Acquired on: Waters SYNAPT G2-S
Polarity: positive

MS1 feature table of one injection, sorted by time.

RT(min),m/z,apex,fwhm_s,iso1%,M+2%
14.50,684.188,8.2e2,10,-,-
14.51,230.101,6.9e2,10,-,-
14.51,178.056,5.0e2,5,-,-
14.52,427.297,4.8e2,8,-,-
14.52,238.020,4.3e2,8,-,-
14.52,278.715,5.0e2,1,-,-
14.52,385.801,4.6e2,1,56,-
14.52,255.029,4.1e2,2,-,-
14.53,136.008,5.7e2,2,-,-
14.53,501.042,5.8e2,2,-,-
14.53,317.080,4.0e2,2,-,-
14.54,444.047,5.6e2,10,-,-
14.54,611.170,4.1e2,2,-,-
14.54,760.199,3.7e2,2,-,-
14.55,417.056,3.7e2,5,-,-
14.56,686.185,5.4e2,4,-,-
14.56,610.173,5.7e2,4,-,-
14.56,321.754,5.7e2,1,-,-
14.57,297.142,6.9e2,5,-,-
14.57,361.087,6.5e2,5,-,-
14.57,685.185,5.4e2,4,-,-
14.57,137.005,3.8e2,5,-,-
14.59,686.192,3.7e2,1,-,-
14.59,343.273,5.7e2,2,-,-
14.60,497.053,5.2e2,4,-,-
14.60,448.043,4.5e2,2,-,-
14.60,760.204,4.0e2,5,-,-
14.60,384.256,4.0e2,4,-,-
14.60,269.110,5.3e2,6,-,-
14.62,255.132,5.4e2,4,-,-
14.62,610.166,5.3e2,5,-,-
14.62,255.029,4.0e2,4,-,-
14.62,101.004,3.7e2,3,-,-
14.62,219.009,4.1e2,4,-,-
14.63,685.190,6.6e2,5,33,-
14.63,71.048,6.2e2,7,-,-
14.63,161.048,4.7e2,3,-,-
14.64,501.045,5.4e2,4,-,-
14.64,136.011,4.4e2,4,-,-
14.64,321.239,3.8e2,6,51,-
